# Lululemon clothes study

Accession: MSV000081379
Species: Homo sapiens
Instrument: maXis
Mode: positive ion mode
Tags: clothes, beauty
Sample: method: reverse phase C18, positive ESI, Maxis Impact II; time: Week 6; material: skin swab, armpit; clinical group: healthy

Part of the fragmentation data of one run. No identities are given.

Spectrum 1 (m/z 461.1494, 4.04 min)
mz 461.1529 intensity 452
mz 459.2834 intensity 209
mz 443.1358 intensity 999
mz 425.1240 intensity 262
mz 425.0899 intensity 309
mz 407.1254 intensity 185
mz 345.1742 intensity 195
mz 327.1627 intensity 352
mz 199.1471 intensity 181
mz 161.0953 intensity 190

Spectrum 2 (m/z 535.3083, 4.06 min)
mz 535.3084 intensity 999
mz 490.8439 intensity 111
mz 377.0975 intensity 119
mz 372.9562 intensity 140
mz 315.1531 intensity 136
mz 258.1412 intensity 123
mz 240.9451 intensity 107
mz 210.9316 intensity 127
mz 121.1005 intensity 193
mz 101.0678 intensity 107

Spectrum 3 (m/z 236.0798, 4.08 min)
mz 236.0814 intensity 999
mz 229.0735 intensity 78
mz 214.0824 intensity 87
mz 181.0578 intensity 72
mz 181.0355 intensity 55
mz 173.0818 intensity 45
mz 163.0268 intensity 44
mz 156.0724 intensity 46
mz 155.0687 intensity 180
mz 145.0175 intensity 65

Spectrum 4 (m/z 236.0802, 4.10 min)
mz 236.0816 intensity 999
mz 214.0830 intensity 82
mz 203.0208 intensity 83
mz 185.0452 intensity 85
mz 170.0610 intensity 42
mz 163.0250 intensity 67
mz 155.0685 intensity 272
mz 150.0445 intensity 46
mz 145.0143 intensity 61
mz 117.0414 intensity 43

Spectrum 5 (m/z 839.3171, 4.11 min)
mz 839.3185 intensity 503
mz 571.1188 intensity 106
mz 570.1268 intensity 152
mz 569.1218 intensity 999
mz 471.1551 intensity 90
mz 361.1180 intensity 101
mz 299.0832 intensity 98
mz 273.0670 intensity 125
mz 255.0541 intensity 98
mz 251.0794 intensity 178

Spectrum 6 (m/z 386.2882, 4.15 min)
mz 386.2901 intensity 999
mz 384.2702 intensity 125
mz 351.1770 intensity 133
mz 278.0976 intensity 125
mz 275.8505 intensity 129
mz 247.0418 intensity 125
mz 239.1245 intensity 137
mz 215.0644 intensity 121
mz 163.1414 intensity 118
mz 95.0858 intensity 133

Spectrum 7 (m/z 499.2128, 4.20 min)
mz 499.2135 intensity 999
mz 433.1960 intensity 197
mz 394.9119 intensity 204
mz 384.0646 intensity 253
mz 381.1626 intensity 210
mz 307.1446 intensity 210
mz 299.1662 intensity 197
mz 271.0956 intensity 191
mz 212.9295 intensity 234
mz 171.1146 intensity 185

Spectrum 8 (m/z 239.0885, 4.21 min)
mz 239.0898 intensity 999
mz 220.9900 intensity 208
mz 154.1207 intensity 168
mz 128.0506 intensity 280
mz 116.1127 intensity 168

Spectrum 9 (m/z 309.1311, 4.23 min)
mz 309.1288 intensity 999
mz 307.1550 intensity 127
mz 273.1949 intensity 144
mz 241.1483 intensity 305
mz 237.0999 intensity 500
mz 219.0875 intensity 186
mz 179.0669 intensity 152
mz 164.9374 intensity 229
mz 159.0572 intensity 220
mz 98.0655 intensity 262

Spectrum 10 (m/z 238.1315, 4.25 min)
mz 238.1343 intensity 999
mz 221.0727 intensity 723
mz 219.0991 intensity 551
mz 196.9752 intensity 999
mz 176.9889 intensity 827
mz 167.0258 intensity 586
mz 155.1011 intensity 517
mz 147.0897 intensity 448
mz 136.0708 intensity 964
mz 114.0659 intensity 930

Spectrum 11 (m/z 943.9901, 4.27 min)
mz 943.9986 intensity 999
mz 879.4528 intensity 287
mz 841.9518 intensity 242
mz 782.1365 intensity 220
mz 671.1843 intensity 309
mz 543.2608 intensity 220
mz 500.8078 intensity 242
mz 469.0570 intensity 264
mz 455.2632 intensity 309
mz 377.9996 intensity 220

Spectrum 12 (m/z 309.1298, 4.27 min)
mz 309.1323 intensity 999
mz 291.2107 intensity 225
mz 289.1515 intensity 234
mz 283.2389 intensity 279
mz 241.0378 intensity 342
mz 230.9245 intensity 243
mz 221.1287 intensity 216
mz 152.1390 intensity 207
mz 113.9658 intensity 234
mz 83.0864 intensity 270

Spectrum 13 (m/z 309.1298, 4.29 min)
mz 309.1274 intensity 999
mz 307.1687 intensity 175
mz 301.0908 intensity 159
mz 291.0986 intensity 128
mz 277.0626 intensity 175
mz 269.1706 intensity 138
mz 223.0251 intensity 149
mz 212.1104 intensity 197
mz 173.0606 intensity 149
mz 112.1195 intensity 218

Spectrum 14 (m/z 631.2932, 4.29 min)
mz 631.2941 intensity 999
mz 584.1536 intensity 78
mz 581.2501 intensity 131
mz 552.0084 intensity 86
mz 464.1488 intensity 80
mz 457.1221 intensity 78
mz 415.1739 intensity 91
mz 391.0936 intensity 78
mz 345.0502 intensity 78
mz 183.0809 intensity 121

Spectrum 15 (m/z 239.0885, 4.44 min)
mz 239.0913 intensity 999
mz 219.1224 intensity 372
mz 197.1622 intensity 161
mz 196.9190 intensity 237
mz 191.1464 intensity 203
mz 165.1264 intensity 254
mz 127.0741 intensity 119
mz 105.9482 intensity 51

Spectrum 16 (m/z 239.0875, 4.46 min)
mz 239.0885 intensity 999
mz 180.1259 intensity 284
mz 163.0777 intensity 101
mz 162.0595 intensity 192
mz 150.0605 intensity 247
mz 135.1151 intensity 321
mz 133.0880 intensity 202

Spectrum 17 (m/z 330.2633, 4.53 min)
mz 330.2586 intensity 999
mz 328.2431 intensity 89
mz 328.2111 intensity 85
mz 312.9370 intensity 118
mz 307.0779 intensity 92
mz 269.2001 intensity 81
mz 265.1106 intensity 104
mz 158.9641 intensity 81
mz 149.0866 intensity 96
mz 85.0278 intensity 185

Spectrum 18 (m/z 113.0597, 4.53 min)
mz 113.0605 intensity 999
mz 93.9426 intensity 77

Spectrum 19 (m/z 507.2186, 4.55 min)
mz 471.1615 intensity 127
mz 424.8180 intensity 101
mz 373.1987 intensity 153
mz 281.2284 intensity 116
mz 271.7974 intensity 98
mz 267.1097 intensity 145
mz 267.0479 intensity 110
mz 265.1896 intensity 116
mz 265.1033 intensity 999
mz 184.0739 intensity 98

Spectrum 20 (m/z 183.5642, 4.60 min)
mz 181.0607 intensity 343
mz 179.0225 intensity 579
mz 172.9715 intensity 244
mz 172.0568 intensity 999
mz 163.0300 intensity 252
mz 161.0098 intensity 420
mz 159.9699 intensity 351
mz 143.0012 intensity 427
mz 124.9899 intensity 297
mz 100.9931 intensity 305

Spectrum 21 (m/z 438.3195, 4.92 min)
mz 438.3203 intensity 999
mz 379.2458 intensity 88
mz 266.8492 intensity 81
mz 232.2064 intensity 88
mz 180.1501 intensity 113
mz 179.1398 intensity 91
mz 111.0781 intensity 91
mz 109.1015 intensity 86
mz 99.0835 intensity 78
mz 85.0278 intensity 88

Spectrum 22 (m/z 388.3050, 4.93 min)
mz 388.3079 intensity 999
mz 370.3070 intensity 187
mz 367.8699 intensity 172
mz 350.8749 intensity 226
mz 339.0246 intensity 192
mz 324.8138 intensity 162
mz 287.1232 intensity 167
mz 191.1785 intensity 187
mz 127.1145 intensity 157
mz 85.0295 intensity 271

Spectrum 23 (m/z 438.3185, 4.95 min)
mz 438.3215 intensity 999
mz 383.0185 intensity 165
mz 348.1495 intensity 133
mz 215.1783 intensity 154
mz 161.1255 intensity 154
mz 145.1024 intensity 138
mz 121.1004 intensity 175
mz 101.0617 intensity 207
mz 99.0814 intensity 175
mz 93.0682 intensity 128

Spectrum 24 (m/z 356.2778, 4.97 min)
mz 356.2791 intensity 999
mz 297.2083 intensity 179
mz 292.8884 intensity 117
mz 288.9191 intensity 172
mz 269.0561 intensity 117
mz 254.2491 intensity 101
mz 213.1784 intensity 104
mz 196.1764 intensity 94
mz 195.1755 intensity 179
mz 130.0638 intensity 104

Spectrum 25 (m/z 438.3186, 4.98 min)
mz 438.3204 intensity 999
mz 408.1713 intensity 186
mz 391.1248 intensity 165
mz 296.3202 intensity 170
mz 277.2142 intensity 159
mz 275.0539 intensity 207
mz 265.1407 intensity 186
mz 242.1985 intensity 170
mz 184.0737 intensity 149
mz 85.0271 intensity 175

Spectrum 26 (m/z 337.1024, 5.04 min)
mz 337.1033 intensity 999
mz 320.8707 intensity 153
mz 313.0389 intensity 245
mz 304.9595 intensity 165
mz 301.0908 intensity 215
mz 298.8867 intensity 153
mz 270.1712 intensity 153
mz 269.9160 intensity 202
mz 235.9816 intensity 172
mz 193.0482 intensity 202

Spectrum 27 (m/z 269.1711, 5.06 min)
mz 269.1708 intensity 999
mz 263.0795 intensity 68
mz 209.0848 intensity 44
mz 191.0614 intensity 68
mz 109.0995 intensity 74

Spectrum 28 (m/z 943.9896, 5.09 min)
mz 943.9921 intensity 999
mz 882.2906 intensity 230
mz 821.8149 intensity 265
mz 787.1242 intensity 265
mz 754.4993 intensity 230
mz 520.9049 intensity 290
mz 453.1245 intensity 273
mz 408.1235 intensity 265
mz 371.0589 intensity 256
mz 325.8738 intensity 290

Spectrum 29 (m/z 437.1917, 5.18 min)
mz 437.1920 intensity 999
mz 400.7230 intensity 48
mz 395.1930 intensity 58
mz 319.1471 intensity 51
mz 308.8257 intensity 59
mz 303.1301 intensity 70
mz 286.9720 intensity 48
mz 277.2189 intensity 48
mz 272.8856 intensity 46
mz 199.0856 intensity 46

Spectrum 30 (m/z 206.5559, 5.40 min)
mz 198.0135 intensity 155
mz 197.0109 intensity 379
mz 188.9750 intensity 149
mz 186.0435 intensity 138
mz 181.0067 intensity 144
mz 160.9900 intensity 310
mz 148.0865 intensity 155
mz 143.0029 intensity 184
mz 106.0386 intensity 144
mz 105.0355 intensity 999
